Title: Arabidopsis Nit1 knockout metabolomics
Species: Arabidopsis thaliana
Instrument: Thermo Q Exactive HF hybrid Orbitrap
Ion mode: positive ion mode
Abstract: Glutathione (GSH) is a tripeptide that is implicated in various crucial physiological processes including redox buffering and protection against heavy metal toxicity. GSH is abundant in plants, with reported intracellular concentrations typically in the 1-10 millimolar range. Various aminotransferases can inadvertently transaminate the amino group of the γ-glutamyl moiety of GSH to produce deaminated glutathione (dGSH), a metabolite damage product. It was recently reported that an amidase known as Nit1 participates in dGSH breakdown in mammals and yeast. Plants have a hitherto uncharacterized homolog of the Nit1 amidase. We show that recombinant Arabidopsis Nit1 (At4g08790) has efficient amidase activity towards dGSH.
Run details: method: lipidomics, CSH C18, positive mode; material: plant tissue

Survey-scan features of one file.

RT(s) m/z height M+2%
27 130.159 4.3e7 -
27 155.154 1.7e7 -
27 207.138 6.5e6 -
27 575.176 5.9e6 -
27 441.137 3.2e7 3
27 164.020 2.6e7 8
27 188.110 1.5e7 -
27 229.155 1.3e7 -
27 160.076 8.1e6 -
28 215.992 1.2e7 11
28 374.064 8.3e6 10
28 336.108 7.9e6 -
28 178.036 9.8e8 9
28 202.126 8.8e7 5
28 223.093 3.1e7 10
28 355.064 1.6e7 14
28 179.035 9.8e6 57
29 192.051 1.5e8 8
29 197.117 2.1e7 -
29 237.109 6.1e6 -
29 186.222 1.5e7 -
30 216.196 6.6e6 -
30 206.067 2.2e7 9
30 244.191 1.6e7 -
30 226.180 1.4e7 -
30 163.133 6.6e6 -
31 171.149 2.9e7 -
32 220.083 9.3e7 9
32 265.140 6.4e6 -
34 228.196 3.5e7 1
34 273.254 7.5e6 -
35 234.098 3.1e8 8
35 279.157 2.2e7 9
39 225.196 5.6e6 -
40 1049.326 6.2e6 -
41 432.238 1.3e7 4
41 460.270 1.1e7 4
41 415.212 1.1e7 4
44 341.280 4.1e7 2
46 293.211 1.2e7 -
60 286.274 1.1e7 2
61 452.322 2.5e7 4
67 358.202 9.4e6 3
67 313.144 1.3e7 2
69 269.202 2.5e7 2
69 797.446 9.4e6 14
69 520.340 5.9e6 5
69 792.490 5.7e6 12
73 279.159 1.4e8 2
73 149.023 9.3e7 1
73 324.217 3.8e7 2
73 301.141 2.9e7 2
73 205.086 2.4e7 -
74 247.227 7.4e6 -
75 466.293 1.1e7 4
75 395.277 6.7e6 3
80 1045.328 5.9e6 -
83 496.340 6.1e6 5
95 583.415 5.6e6 10
100 393.279 6.6e6 5
101 375.251 6.5e6 3
103 510.356 7.2e7 5
103 532.338 1.1e7 4
110 331.191 1.0e7 3
110 149.024 8.2e6 -
114 502.317 4.8e7 6
114 530.348 3.3e7 7
114 485.290 2.0e7 6
114 507.272 8.7e6 6
118 798.493 7.6e6 13
120 149.024 5.7e6 -
131 601.426 2.7e7 10
131 583.415 9.0e6 11
133 149.024 6.1e6 -
137 601.425 1.7e7 9
137 583.415 1.7e7 10
137 149.024 6.1e6 -
144 623.408 8.1e6 10
144 601.426 6.1e7 10
144 583.415 2.2e7 9
144 297.279 1.6e7 2
144 565.405 8.6e6 9
145 600.418 8.8e6 -
145 270.316 7.1e6 2
145 800.508 2.3e7 11
153 826.524 7.8e6 15
155 353.267 6.8e7 2
155 331.285 1.4e7 2
155 348.311 9.7e6 3
156 638.440 1.3e7 7
156 149.024 8.3e6 -
158 601.426 9.3e7 10
159 784.475 8.6e6 13
159 583.415 6.9e6 -
161 783.467 1.1e7 -
164 149.024 7.3e6 -
167 149.023 7.9e6 -
170 228.196 9.4e6 -
170 431.385 6.0e6 4
170 149.024 1.0e7 -
173 601.426 7.8e7 10
173 149.024 9.6e6 -
173 583.415 6.3e6 -
173 785.482 1.3e7 13
178 828.540 2.4e7 14
178 601.426 1.2e8 10
178 783.466 2.0e7 -
178 228.196 1.8e7 -
178 583.415 9.2e6 10
178 244.191 7.0e6 -
180 367.282 1.8e7 3
182 786.492 4.3e7 12
182 808.475 5.7e6 12
184 601.426 7.0e7 10
184 583.415 7.2e6 -
185 1076.901 5.7e6 -
185 785.482 1.4e7 -
186 149.024 1.5e7 -
187 585.431 2.7e7 9
187 284.295 2.8e7 2
189 381.300 3.9e7 3
189 811.498 7.6e6 19
189 421.293 2.1e8 4
189 783.466 1.9e7 -
189 399.311 1.3e7 4
189 778.510 7.5e6 -
190 416.337 3.2e8 4
190 339.290 2.6e7 3
190 826.560 7.5e6 13
191 804.540 2.2e7 -
193 601.426 1.2e8 10
193 310.311 8.2e6 2
193 149.024 2.5e7 -
193 583.415 1.3e7 -
193 796.550 8.2e6 12
193 205.086 5.8e6 -
193 794.534 5.8e6 -
193 785.481 1.7e7 -
194 585.431 1.5e7 11
195 762.493 9.8e7 11
195 784.474 1.5e7 -
196 381.298 4.2e8 3
196 359.316 1.0e8 3
196 376.343 9.8e7 3
196 739.607 2.9e7 12
196 341.305 2.2e7 3
196 611.468 9.4e6 11
196 824.553 9.0e6 18
196 808.558 7.3e6 14
196 600.417 6.9e6 -
197 780.526 7.1e6 17
197 813.513 8.2e6 13
197 788.508 7.1e6 15
198 811.498 9.1e6 -
199 585.431 2.7e7 11
199 817.472 9.7e6 12
202 130.159 1.1e7 -
206 789.513 1.3e7 13
207 551.426 4.6e8 10
207 568.428 4.0e7 -
207 279.159 3.4e7 2
207 569.433 2.7e7 6
207 533.415 5.6e6 -
207 391.285 5.8e8 4
207 149.024 9.1e7 1
207 613.426 1.9e7 9
207 567.420 1.3e7 -
208 478.390 1.3e7 6
208 436.342 1.1e7 5
208 413.266 9.3e6 -
208 591.418 5.8e6 -
208 811.498 5.5e6 -
209 371.316 9.8e7 3
209 388.343 3.0e7 4
209 416.374 5.5e6 -
210 856.525 1.4e8 17
210 808.554 2.4e7 18
210 872.529 2.0e7 14
210 595.473 1.9e7 10
210 338.342 1.7e7 -
210 636.461 1.2e7 8
210 585.431 1.1e7 12
210 855.503 7.1e6 -
210 848.581 6.0e6 -
210 782.542 5.9e6 -
210 774.565 5.6e6 11
211 736.501 2.9e7 67
211 741.456 2.1e7 11
213 772.490 6.1e6 12
214 750.508 1.0e8 12
214 931.540 5.9e7 17
214 926.585 2.5e8 17
214 585.452 2.7e7 9
216 790.524 1.2e7 14
218 351.269 1.4e7 3
218 312.326 9.6e6 2
219 767.471 1.3e7 14
219 762.516 7.5e6 -
221 338.342 2.7e8 3
221 675.677 6.0e7 11
221 431.179 3.3e7 3
221 360.324 2.1e7 3
221 772.550 6.0e6 -
221 750.516 1.4e7 11
221 755.471 1.4e7 12
221 850.597 7.2e6 20
222 761.497 7.1e6 -
224 429.373 1.5e7 5
224 764.524 1.4e7 14
224 186.058 1.1e7 -
224 784.550 9.1e6 11
224 858.541 3.1e7 18
225 597.488 1.5e7 9
225 551.426 8.0e7 9
225 568.428 2.2e7 10
225 874.545 1.7e7 14
225 762.513 7.8e6 -
225 857.519 5.9e6 -
226 149.024 2.2e7 -
226 377.284 1.4e7 4
226 740.524 1.8e7 11
227 158.027 1.2e7 -
228 738.517 1.6e7 -
228 743.472 1.9e7 12
229 419.316 2.6e7 -
229 774.505 6.2e6 -
230 752.524 1.0e8 12
230 933.556 2.3e7 18
231 130.159 1.2e7 -
231 420.319 7.3e6 -
231 928.600 4.8e7 18
232 769.485 4.3e7 14
232 818.555 8.8e6 -
232 792.565 6.3e6 -
233 764.532 3.2e9 13
233 585.452 4.5e8 9
233 335.258 4.1e7 -
233 307.227 3.3e7 -
233 191.129 3.1e7 -
233 567.441 2.4e7 9
233 191.380 1.5e7 -
233 191.385 1.1e7 -
234 191.135 2.3e7 -
234 747.505 1.5e7 -
234 551.425 4.0e7 10
235 778.539 1.8e9 13
235 194.631 1.8e7 -
235 194.637 1.2e7 -
235 194.882 8.7e6 -
235 194.888 5.9e6 -
237 954.616 9.0e8 19
237 613.483 1.1e8 10
237 959.572 1.5e7 12
237 238.650 9.4e6 -
237 238.657 5.9e6 -
237 130.159 7.8e6 -
238 834.541 1.8e8 16
238 822.566 5.6e6 20
239 934.642 6.1e6 21
239 760.514 5.4e8 11
239 571.473 3.8e8 -
239 743.487 1.3e8 12
240 740.524 1.6e7 13
240 397.383 9.1e6 7
240 594.474 8.7e6 -
240 788.545 7.1e6 58
241 573.487 1.1e8 7
241 850.545 7.6e7 13
241 833.519 3.7e7 -
241 818.555 1.2e7 -
241 848.581 6.6e6 -
242 736.493 1.3e8 11
242 766.539 4.4e7 11
242 784.550 1.1e7 11
242 834.524 1.1e7 -
242 860.558 6.3e6 20
242 734.522 1.0e7 -
242 391.285 6.4e6 -
242 876.561 6.3e6 23
242 599.504 5.6e6 8
243 728.524 4.7e7 11
245 130.159 1.3e7 -
245 186.058 1.1e7 -
245 820.550 7.0e6 -
245 769.487 6.3e6 -
245 758.498 1.2e7 -
246 740.532 1.9e7 19
246 745.487 1.5e7 11
246 149.024 2.0e7 -
247 279.159 2.8e7 -
248 149.024 1.8e7 -
248 728.524 7.6e7 12
248 935.572 7.6e6 20
250 754.539 2.7e8 12
250 762.529 1.1e8 16
250 573.488 9.0e7 8
250 930.616 3.2e7 18
250 745.503 2.7e7 13
252 771.502 6.1e7 14
252 335.258 1.7e7 -
252 309.243 1.3e7 -
252 794.579 9.6e6 13
252 766.548 1.3e9 14
252 587.467 1.8e8 9
252 569.457 1.4e7 -
252 191.633 1.3e7 -
252 191.639 9.0e6 -
252 749.520 6.9e6 -
252 191.884 6.6e6 -
253 732.563 5.7e7 12
253 570.510 1.2e7 -
253 337.274 6.6e6 -
253 307.227 5.7e6 -
254 780.555 3.1e9 13
254 195.135 3.3e7 -
254 195.141 2.0e7 -
254 195.386 1.6e7 -
254 474.416 1.3e7 -
254 195.392 9.7e6 -
254 802.534 6.0e6 -
256 956.631 1.9e8 19
256 712.493 6.0e6 -
256 836.556 5.0e7 15
257 797.518 1.5e7 -
257 792.563 2.2e9 15
257 613.483 2.8e8 11
257 335.258 4.0e7 3
257 198.137 2.2e7 -
257 198.143 1.6e7 -
257 595.472 1.4e7 15
257 198.388 1.1e7 -
257 198.394 7.4e6 -
258 775.537 8.4e6 -
258 798.520 7.1e6 -
259 573.488 2.0e8 -
260 745.502 6.2e7 12
260 762.529 2.4e8 12
260 742.539 5.4e7 12
260 820.595 8.1e6 -
260 850.597 7.1e6 -
260 575.504 1.2e8 9
260 852.560 8.0e7 14
260 835.534 3.9e7 13
262 806.570 3.7e7 14
262 738.508 5.5e8 12
262 982.647 5.6e7 21
262 768.554 4.3e7 12
262 752.523 8.2e6 -
262 816.517 6.8e6 13
262 184.624 5.7e6 -
262 641.514 5.6e6 11
263 754.540 2.1e7 12
263 987.603 7.2e6 23
264 730.540 6.6e7 10
264 822.565 1.2e7 14
266 760.514 1.5e7 -
267 404.779 6.1e6 -
268 279.159 3.4e7 2
268 149.024 2.6e7 -
268 742.548 1.9e7 12
268 747.503 1.2e7 11
268 186.058 1.1e7 -
268 714.508 9.3e6 12
268 808.550 8.4e6 15
268 391.285 8.0e6 3
268 700.493 6.3e6 -
268 205.086 5.9e6 -
268 762.554 5.8e6 -
268 130.159 1.3e7 -
270 794.571 9.9e6 15
270 846.587 8.0e6 95
270 602.479 7.4e6 9
271 764.544 1.1e8 12
271 575.504 1.0e8 9
271 747.519 3.1e7 11
273 773.517 2.5e7 12
273 768.562 3.1e8 13
273 589.483 3.5e7 -
273 742.548 2.9e7 12
273 688.492 8.3e6 11
273 337.274 6.6e6 -
273 571.472 6.4e6 -
274 756.555 2.1e9 12
274 189.135 2.2e7 -
274 189.141 1.5e7 -
274 189.386 9.6e6 -
274 189.391 6.3e6 -
276 932.632 2.5e8 17
277 782.571 2.2e9 13
277 591.499 2.5e7 9
277 195.639 2.2e7 -
277 195.645 1.5e7 -
277 195.890 1.1e7 -
277 195.895 7.1e6 -
277 313.274 5.6e6 -
278 812.556 1.3e7 15
278 958.647 3.7e7 21
279 130.159 1.1e7 -
280 794.579 4.9e8 15
280 615.499 6.5e7 10
